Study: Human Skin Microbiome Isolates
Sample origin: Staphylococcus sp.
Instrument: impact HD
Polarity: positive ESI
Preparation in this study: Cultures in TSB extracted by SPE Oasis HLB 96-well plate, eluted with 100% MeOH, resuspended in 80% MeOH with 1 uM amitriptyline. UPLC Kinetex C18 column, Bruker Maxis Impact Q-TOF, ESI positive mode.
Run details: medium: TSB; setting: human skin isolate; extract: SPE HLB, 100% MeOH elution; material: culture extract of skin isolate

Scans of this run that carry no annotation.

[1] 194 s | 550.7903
70.029: 90
133.034: 59
136.050: 199
137.053: 20
155.058: 135
183.128: 154
184.131: 18
211.126: 25
213.069: 138
214.072: 18
217.116: 132
218.119: 21
230.097: 999
231.100: 130
235.128: 168
236.131: 32
240.155: 47
245.113: 111
246.116: 21
252.119: 113
253.122: 19
263.125: 95
264.128: 20
269.148: 21
337.214: 361
338.217: 86
342.172: 20
360.182: 41
365.210: 265
366.214: 67
399.196: 78
400.199: 20
464.283: 19
484.289: 22
496.252: 18
512.284: 22

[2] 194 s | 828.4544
70.029: 24
142.098: 265
143.101: 24
199.088: 65
213.142: 120
217.116: 131
223.127: 39
227.086: 230
228.089: 27
229.102: 47
229.138: 72
230.098: 44
241.139: 361
242.142: 48
244.113: 29
245.112: 127
246.117: 23
247.114: 39
316.155: 23
326.161: 47
326.196: 22
338.198: 95
344.173: 999
345.176: 177
346.179: 28
457.276: 48
471.221: 54
485.272: 195
486.276: 61
491.248: 80
492.249: 23
588.302: 486
589.305: 175
590.307: 32
659.343: 52
828.452: 123

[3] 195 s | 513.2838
70.029: 104
72.045: 49
84.011: 36
86.064: 28
120.053: 127
126.028: 40
148.036: 47
167.095: 38
171.127: 294
172.130: 38
181.076: 32
195.093: 68
199.089: 27
199.125: 94
209.074: 55
214.121: 27
217.116: 137
227.086: 72
229.138: 39
233.148: 31
245.098: 999
246.102: 138
342.172: 276
343.175: 70
355.153: 37
358.204: 91
359.204: 33
375.232: 30
427.265: 140
428.269: 43
455.261: 298
456.264: 101
472.288: 152
473.291: 46
486.268: 69
487.270: 26

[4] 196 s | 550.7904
70.029: 110
116.042: 29
120.053: 21
133.034: 61
136.050: 215
137.053: 22
155.058: 140
171.127: 21
183.128: 176
184.132: 21
211.126: 43
213.069: 156
217.116: 147
218.119: 24
229.138: 25
230.097: 999
231.099: 125
235.128: 179
236.131: 28
240.155: 47
245.113: 124
252.119: 116
263.124: 97
316.139: 21
337.214: 386
338.216: 84
342.171: 27
360.183: 42
365.210: 260
366.213: 63
399.196: 76
400.200: 24
439.286: 23
484.287: 22
496.251: 21
512.285: 23

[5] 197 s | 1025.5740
169.111: 48
197.109: 70
229.138: 28
245.102: 57
342.172: 115
344.173: 77
355.152: 31
373.164: 39
427.265: 38
441.245: 45
454.226: 37
455.262: 165
456.263: 37
472.237: 54
472.288: 43
486.267: 69
554.333: 104
555.331: 67
583.323: 405
584.323: 151
585.326: 48
653.403: 73
654.402: 77
682.394: 474
683.397: 191
684.400: 50
781.465: 338
782.465: 165
783.466: 47
827.434: 849
828.435: 427
829.439: 150
830.441: 36
926.505: 80
927.508: 39
1025.573: 999

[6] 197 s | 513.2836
70.029: 225
72.045: 79
84.011: 61
86.063: 56
116.042: 79
120.053: 207
126.027: 63
167.095: 59
169.111: 126
171.127: 312
181.076: 57
195.092: 98
197.109: 148
199.089: 209
199.125: 104
209.074: 72
217.116: 224
227.086: 279
229.101: 104
229.138: 165
244.114: 59
245.099: 999
246.103: 141
283.115: 108
326.161: 57
342.172: 393
343.176: 106
344.172: 205
358.204: 146
427.265: 185
441.243: 96
455.261: 427
456.264: 141
472.288: 186
473.292: 70
486.268: 118

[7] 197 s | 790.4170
70.029: 46
120.053: 81
136.050: 75
155.058: 108
183.129: 28
215.121: 71
217.116: 70
229.138: 606
230.141: 70
233.112: 163
234.115: 20
244.114: 22
245.113: 86
252.119: 37
261.109: 207
262.112: 36
270.132: 34
286.164: 279
287.167: 40
337.214: 53
365.210: 39
383.222: 999
384.225: 224
385.228: 28
390.175: 50
399.197: 27
408.185: 93
409.189: 28
505.242: 51
530.296: 158
531.298: 46
562.265: 57
563.269: 22
627.351: 57
628.353: 21
790.417: 858

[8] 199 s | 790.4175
70.029: 46
120.053: 99
136.050: 79
155.058: 128
183.128: 36
215.121: 80
217.116: 75
229.138: 628
230.141: 75
233.112: 169
234.115: 24
244.113: 44
245.113: 85
252.120: 35
261.109: 196
262.113: 34
270.131: 34
286.164: 277
287.167: 42
302.139: 23
326.196: 24
337.214: 53
365.210: 32
383.221: 999
384.224: 219
385.228: 27
390.174: 45
399.196: 31
408.185: 99
409.189: 24
505.242: 53
530.295: 166
531.298: 51
562.265: 63
627.349: 56
790.417: 836

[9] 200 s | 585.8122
70.029: 125
86.063: 33
116.042: 30
133.034: 64
142.097: 323
143.101: 33
155.058: 86
183.128: 139
197.110: 28
211.125: 33
213.069: 146
215.122: 24
217.116: 95
229.138: 62
230.097: 999
231.099: 125
240.155: 33
243.118: 23
244.114: 24
245.112: 112
252.119: 68
305.175: 140
306.177: 29
333.171: 228
334.174: 55
337.214: 231
338.216: 54
354.157: 31
365.210: 155
366.213: 40
399.196: 148
400.200: 42
430.229: 51
577.301: 96
578.304: 42
581.343: 39

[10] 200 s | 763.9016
70.029: 25
130.023: 19
136.050: 17
147.052: 117
183.128: 28
211.126: 28
217.116: 51
227.086: 48
229.138: 35
230.097: 29
235.128: 31
244.114: 999
245.115: 165
246.118: 25
252.119: 15
263.125: 50
300.107: 18
326.197: 34
337.214: 76
338.216: 16
357.204: 40
360.183: 46
365.210: 98
366.213: 24
395.187: 20
399.196: 17
413.197: 29
507.257: 19
577.297: 22
581.345: 16
609.339: 62
610.343: 23
656.326: 155
657.329: 63
664.333: 15
759.407: 17

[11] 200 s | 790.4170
70.029: 100
116.041: 57
120.052: 105
136.050: 79
147.052: 58
155.058: 150
183.128: 152
211.125: 147
215.121: 233
217.115: 134
226.102: 52
227.085: 75
229.138: 805
230.096: 134
230.141: 96
233.112: 151
244.114: 289
245.112: 160
261.109: 217
286.163: 255
326.196: 225
337.214: 99
344.173: 60
348.158: 196
349.160: 101
365.209: 61
383.221: 999
384.224: 205
408.186: 82
461.247: 110
462.248: 88
530.296: 163
562.265: 57
627.349: 71
787.454: 80
790.416: 642

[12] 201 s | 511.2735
70.029: 936
72.045: 129
84.011: 126
86.063: 244
116.042: 445
120.053: 427
136.050: 259
142.096: 128
147.052: 145
155.058: 210
169.112: 214
171.127: 361
183.129: 311
185.143: 125
195.093: 165
197.109: 173
209.073: 160
215.121: 312
217.116: 562
226.102: 383
227.088: 197
229.137: 270
235.127: 127
244.113: 330
245.101: 999
246.106: 126
255.117: 192
283.115: 811
284.118: 218
342.170: 446
358.204: 153
399.195: 185
427.265: 188
455.260: 323
456.263: 125
472.287: 163

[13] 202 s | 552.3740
70.029: 102
86.063: 63
98.029: 17
116.042: 11
120.052: 28
126.028: 26
142.097: 48
143.101: 14
155.058: 10
183.128: 384
184.132: 51
195.092: 11
211.126: 486
212.129: 73
217.116: 15
229.138: 999
230.097: 13
230.141: 153
231.143: 12
245.099: 58
246.102: 16
255.156: 13
306.206: 38
324.217: 98
325.221: 24
326.198: 10
342.172: 32
342.229: 47
343.174: 18
343.233: 13
421.275: 17
439.285: 32
440.290: 10
455.260: 15
456.263: 12
552.374: 94

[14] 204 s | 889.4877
70.029: 15
136.050: 16
155.058: 35
217.116: 98
229.138: 281
230.141: 34
235.128: 38
245.113: 98
246.116: 16
252.119: 19
263.125: 85
264.128: 14
270.132: 15
286.164: 115
287.167: 17
337.214: 27
360.183: 80
361.186: 17
365.210: 23
383.222: 999
384.225: 208
385.227: 31
399.196: 59
400.199: 14
479.262: 21
507.258: 29
530.295: 49
531.299: 16
604.312: 17
627.350: 365
628.354: 137
629.356: 29
661.335: 28
790.418: 34
791.420: 16
889.487: 229

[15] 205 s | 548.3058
70.029: 112
84.011: 34
86.063: 71
101.040: 44
116.042: 38
120.053: 152
126.028: 36
142.097: 289
148.036: 50
167.096: 36
171.127: 60
181.076: 33
183.129: 42
195.093: 72
199.125: 95
209.075: 45
211.125: 45
217.116: 74
227.086: 42
229.138: 254
241.176: 106
245.098: 999
246.101: 131
269.172: 95
298.200: 38
314.175: 43
342.172: 407
343.175: 109
355.152: 38
358.203: 48
427.265: 123
428.268: 43
455.261: 299
456.263: 92
472.288: 99
486.270: 41

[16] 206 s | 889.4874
70.029: 16
136.050: 19
155.058: 37
217.116: 99
229.138: 297
230.141: 36
235.128: 42
245.113: 109
246.116: 16
252.119: 19
263.125: 86
270.131: 16
286.164: 120
287.167: 16
337.214: 29
360.183: 80
361.186: 16
365.210: 28
383.222: 999
384.225: 216
385.227: 30
399.196: 59
400.199: 14
408.185: 15
479.262: 22
507.256: 26
530.295: 51
531.297: 14
604.312: 15
627.350: 342
628.353: 123
629.355: 29
661.336: 24
790.418: 31
791.419: 15
889.487: 203

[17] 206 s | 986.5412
155.057: 26
183.128: 54
211.126: 58
213.105: 33
217.116: 83
229.138: 82
235.129: 31
244.113: 37
245.113: 109
252.119: 44
263.125: 70
326.197: 62
337.214: 275
338.217: 50
360.184: 88
365.210: 543
366.214: 110
383.221: 177
384.224: 37
399.196: 62
480.278: 999
481.281: 251
482.285: 45
604.313: 25
609.340: 119
610.342: 45
627.350: 119
628.354: 41
661.337: 30
724.405: 328
725.408: 132
726.413: 34
871.476: 99
872.479: 50
887.469: 30
986.539: 529

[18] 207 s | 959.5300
142.097: 201
155.058: 32
217.116: 66
229.138: 257
230.141: 30
245.112: 76
286.163: 104
287.165: 19
305.174: 160
306.177: 29
315.159: 19
333.171: 350
334.174: 65
337.214: 25
365.210: 23
383.221: 999
384.225: 205
385.227: 30
399.196: 93
400.199: 22
408.186: 21
430.228: 101
431.232: 26
530.294: 52
549.305: 38
577.301: 238
578.304: 84
579.306: 17
627.350: 496
628.353: 180
629.356: 41
731.378: 39
732.381: 17
790.415: 50
791.420: 22
959.529: 162

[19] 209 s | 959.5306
142.097: 231
155.058: 33
217.116: 82
227.086: 23
229.138: 288
230.141: 34
245.113: 87
286.164: 116
287.166: 22
305.175: 169
306.177: 27
326.162: 33
333.171: 370
334.174: 72
337.214: 27
365.210: 29
383.222: 999
384.225: 204
385.227: 32
399.196: 100
400.199: 22
408.186: 22
430.229: 103
530.295: 55
548.271: 73
549.303: 41
577.302: 241
578.304: 86
627.351: 445
628.354: 165
629.355: 35
731.380: 37
790.416: 53
791.419: 21
792.397: 45
959.530: 140

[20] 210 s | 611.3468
70.029: 141
86.063: 86
120.053: 125
169.111: 126
171.127: 603
197.109: 195
199.088: 310
199.125: 999
200.128: 128
217.115: 121
227.086: 578
229.101: 186
229.138: 135
230.098: 102
245.099: 723
247.113: 104
259.141: 152
287.138: 112
296.185: 183
298.200: 173
326.160: 112
342.172: 352
343.175: 85
344.172: 968
345.176: 167
358.203: 89
395.259: 108
427.265: 135
455.260: 364
456.263: 103
472.287: 175
486.268: 122
555.329: 136
583.323: 795
584.326: 279
608.303: 104

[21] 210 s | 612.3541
70.029: 152
72.045: 85
120.053: 117
169.111: 117
171.127: 661
172.130: 82
197.109: 165
199.088: 360
199.125: 999
200.128: 127
217.116: 112
227.086: 610
228.088: 80
229.101: 203
229.138: 99
230.099: 89
245.100: 481
247.112: 94
259.141: 102
296.185: 153
298.200: 156
326.160: 115
342.172: 341
343.175: 88
344.173: 989
345.175: 200
358.203: 85
395.258: 88
427.264: 137
455.261: 383
456.263: 114
472.289: 158
486.268: 133
555.329: 155
583.324: 760
584.326: 308

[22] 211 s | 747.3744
70.029: 73
86.063: 58
116.042: 66
136.050: 39
183.128: 46
211.126: 59
215.121: 19
229.138: 37
231.097: 17
233.112: 999
234.115: 161
235.118: 18
244.113: 18
261.109: 463
262.112: 81
279.121: 92
280.126: 13
326.197: 26
344.185: 25
346.203: 27
372.183: 98
373.187: 23
374.199: 15
376.179: 301
377.181: 72
392.222: 21
420.218: 33
441.243: 34
469.241: 154
470.243: 52
489.267: 19
604.312: 49
605.314: 29
630.363: 16
632.307: 36
633.311: 18

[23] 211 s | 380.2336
70.029: 101
86.064: 27
109.034: 35
110.041: 20
116.041: 42
119.041: 12
120.053: 15
134.045: 21
162.080: 12
163.065: 16
174.106: 41
175.109: 38
176.114: 12
180.092: 999
181.095: 120
183.129: 31
207.105: 19
208.091: 28
211.126: 17
215.120: 12
217.117: 14
218.116: 20
229.138: 197
230.142: 32
232.136: 18
247.142: 29
263.127: 14
264.129: 35
265.130: 23
275.137: 20
275.173: 25
292.164: 16
293.185: 211
294.189: 37
321.181: 226
322.186: 50

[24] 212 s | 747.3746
70.029: 138
86.063: 74
116.042: 89
136.050: 46
169.111: 220
183.128: 76
197.109: 67
211.126: 107
215.121: 45
229.138: 366
230.097: 35
230.140: 48
233.112: 999
234.115: 148
244.114: 49
261.109: 465
262.112: 88
279.123: 99
326.197: 64
338.125: 120
344.179: 33
346.204: 31
372.185: 96
376.179: 302
377.183: 61
392.222: 44
409.201: 117
420.217: 57
437.197: 136
438.201: 42
441.244: 32
469.241: 142
470.243: 47
550.286: 32
604.314: 45
632.306: 38

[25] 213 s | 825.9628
169.110: 64
183.129: 82
197.109: 103
199.089: 145
211.126: 122
215.122: 83
217.115: 62
227.086: 309
229.102: 87
229.138: 205
230.098: 256
244.114: 455
245.104: 114
296.185: 176
326.197: 190
331.151: 141
342.172: 87
344.172: 999
345.175: 179
360.183: 78
395.259: 111
397.238: 71
430.224: 62
440.246: 69
454.224: 64
455.261: 109
472.286: 70
496.312: 80
583.325: 505
584.325: 187
626.353: 147
627.351: 62
707.411: 223
708.408: 124
725.422: 463
726.425: 185

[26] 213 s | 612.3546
70.030: 150
86.063: 90
116.042: 108
120.052: 86
142.097: 999
143.100: 127
171.127: 202
183.128: 109
197.109: 52
199.089: 139
199.124: 288
211.126: 81
215.122: 129
217.116: 99
227.086: 194
229.101: 87
229.138: 331
230.097: 201
241.175: 246
244.115: 108
245.100: 204
263.126: 64
269.172: 102
298.200: 55
326.197: 90
342.172: 114
344.173: 352
345.177: 78
360.183: 70
455.260: 122
474.738: 111
475.241: 156
475.743: 63
583.324: 255
584.324: 99
609.330: 52

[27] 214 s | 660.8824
70.029: 64
86.063: 50
120.053: 45
169.111: 123
197.109: 253
199.088: 237
217.116: 42
227.086: 457
228.089: 56
229.101: 166
229.138: 50
242.134: 40
245.100: 131
247.114: 91
295.176: 65
296.185: 361
297.188: 58
326.161: 75
342.172: 139
344.172: 999
345.175: 188
346.177: 36
367.262: 56
393.244: 39
395.258: 177
396.262: 45
427.265: 55
454.225: 63
455.261: 172
456.264: 46
472.287: 53
486.269: 39
492.314: 82
555.329: 61
583.324: 332
584.327: 122

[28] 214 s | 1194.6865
142.098: 69
229.137: 46
230.097: 41
241.175: 50
244.114: 45
269.172: 103
326.197: 56
342.171: 150
343.175: 32
344.173: 118
360.183: 35
366.230: 33
427.262: 36
454.223: 39
455.261: 259
456.264: 62
472.236: 93
472.289: 42
473.273: 97
555.328: 83
583.323: 999
584.325: 348
585.326: 81
610.361: 49
723.448: 63
724.448: 31
742.378: 45
851.507: 241
852.508: 124
853.509: 43
909.482: 36
926.503: 985
927.505: 469
928.507: 150
929.510: 38
1194.684: 175

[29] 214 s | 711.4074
70.029: 68
86.063: 69
116.042: 57
183.128: 110
197.109: 90
199.088: 213
211.126: 120
215.120: 51
225.106: 64
227.085: 401
228.089: 54
229.102: 117
229.138: 245
230.097: 79
244.113: 84
245.104: 66
247.113: 65
296.185: 58
298.165: 114
326.162: 71
326.196: 110
342.171: 94
342.230: 89
344.172: 999
345.175: 193
369.242: 46
372.184: 74
383.221: 59
397.238: 210
398.239: 61
455.262: 112
472.288: 54
496.310: 251
497.313: 73
583.324: 306
584.325: 118

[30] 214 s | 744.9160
70.029: 15
116.042: 13
120.053: 21
142.097: 92
169.111: 42
183.128: 17
195.093: 20
197.109: 16
211.125: 21
215.119: 14
217.115: 31
229.138: 93
230.097: 16
230.141: 14
233.111: 22
241.175: 53
244.113: 20
245.110: 54
261.109: 14
269.173: 59
279.157: 32
326.197: 17
338.124: 24
342.172: 34
344.173: 20
360.184: 43
376.215: 105
377.219: 30
409.202: 27
437.198: 38
455.260: 13
473.272: 999
474.275: 421
475.277: 77
741.455: 25
742.457: 24

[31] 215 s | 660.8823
70.029: 105
86.064: 77
120.053: 58
169.111: 166
183.128: 54
197.109: 289
199.088: 284
217.116: 62
227.086: 560
228.090: 63
229.101: 175
229.138: 125
230.099: 101
242.134: 48
245.101: 127
247.113: 97
295.176: 73
296.185: 365
297.188: 72
326.163: 67
342.172: 179
344.172: 999
345.176: 198
367.263: 55
395.258: 171
396.261: 50
427.264: 75
454.224: 58
455.261: 175
456.266: 56
472.288: 74
486.269: 49
492.314: 101
555.327: 70
583.323: 317
584.326: 139

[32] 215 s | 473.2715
70.029: 82
86.063: 19
91.022: 77
106.035: 19
110.042: 21
116.041: 42
118.037: 278
119.040: 24
120.053: 19
132.054: 25
145.076: 87
146.036: 28
164.049: 18
169.110: 37
170.132: 24
171.135: 18
174.106: 858
175.065: 38
175.110: 124
203.136: 20
215.101: 500
215.119: 549
216.105: 71
216.122: 74
229.138: 35
231.132: 999
232.136: 181
243.097: 115
244.101: 30
259.130: 472
260.132: 95
261.109: 28
342.176: 19
360.183: 424
361.186: 116
473.270: 62

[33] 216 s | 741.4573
70.030: 21
120.053: 39
126.028: 23
142.097: 155
143.101: 16
167.095: 16
169.112: 25
183.128: 20
195.093: 34
211.126: 20
215.120: 18
217.115: 56
227.087: 18
229.138: 60
230.096: 14
241.176: 61
244.113: 58
245.112: 92
246.116: 20
263.123: 18
269.172: 62
273.183: 19
279.157: 64
301.178: 27
326.196: 15
342.172: 44
344.171: 22
360.184: 59
361.187: 14
376.215: 166
377.218: 35
473.272: 999
474.275: 307
475.278: 48
583.322: 14
741.455: 16

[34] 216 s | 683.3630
70.030: 150
86.063: 150
116.042: 99
120.052: 59
133.036: 45
169.111: 53
183.129: 168
195.092: 53
197.108: 96
211.126: 176
213.069: 136
213.106: 56
215.121: 104
217.114: 81
226.101: 70
227.086: 77
229.138: 343
230.097: 999
230.141: 51
231.099: 135
243.118: 61
244.114: 149
245.104: 84
263.125: 267
264.129: 45
296.183: 49
326.197: 103
340.151: 58
342.173: 58
344.175: 68
355.177: 100
360.183: 292
361.187: 74
453.239: 61
455.262: 48
583.324: 85

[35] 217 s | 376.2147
69.033: 15
86.063: 21
91.021: 106
105.040: 13
106.035: 314
107.038: 24
118.037: 207
119.040: 24
120.053: 15
129.043: 26
132.054: 29
145.076: 31
146.034: 19
146.074: 14
160.089: 21
164.048: 18
174.106: 999
175.109: 172
185.051: 18
203.136: 16
217.115: 298
218.118: 62
227.060: 19
227.101: 46
231.132: 252
232.135: 38
236.064: 27
255.095: 19
259.127: 57
260.130: 12
263.124: 465
264.128: 101
284.095: 25
293.103: 41
303.110: 14
376.211: 35

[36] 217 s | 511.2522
70.029: 30
130.038: 124
131.042: 12
158.037: 14
227.101: 999
228.104: 179
229.107: 14
229.138: 85
230.142: 11
255.098: 886
256.101: 173
257.104: 12
283.095: 207
284.098: 40

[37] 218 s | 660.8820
70.029: 145
86.063: 60
120.053: 93
169.112: 95
183.128: 85
195.092: 55
197.109: 145
199.088: 85
211.125: 105
217.115: 88
227.086: 150
229.138: 165
230.097: 57
233.111: 58
244.113: 70
245.098: 999
246.102: 122
255.097: 61
261.109: 81
296.185: 139
308.185: 58
342.172: 218
343.176: 61
344.172: 233
358.204: 71
376.179: 53
395.259: 66
427.264: 115
455.261: 209
456.263: 65
472.288: 116
486.268: 74
555.327: 81
583.324: 400
584.325: 160
638.352: 83

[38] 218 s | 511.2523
70.029: 40
130.038: 140
131.042: 13
158.037: 20
227.101: 999
228.104: 178
229.108: 13
229.138: 75
230.141: 12
255.098: 839
256.101: 169
257.105: 14
268.094: 13
283.095: 187
284.098: 42

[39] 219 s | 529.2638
70.029: 29
130.038: 85
131.043: 13
158.036: 10
183.129: 16
227.101: 868
228.104: 150
229.111: 14
229.138: 126
230.140: 24
245.101: 11
255.098: 999
256.101: 208
257.104: 17
283.095: 257
284.097: 60
380.152: 17

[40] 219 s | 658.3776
70.029: 96
86.063: 50
116.042: 47
120.053: 67
169.111: 49
183.128: 85
195.093: 47
197.108: 54
211.126: 107
217.116: 74
227.087: 69
229.137: 149
230.096: 52
244.114: 39
245.098: 999
246.101: 91
296.184: 53
308.185: 49
314.174: 51
326.197: 55
342.172: 178
343.174: 41
344.173: 75
355.154: 40
358.204: 55
409.237: 49
427.265: 79
455.262: 190
456.265: 45
472.288: 93
486.269: 62
537.303: 43
555.329: 48
583.323: 356
584.325: 135
638.352: 67
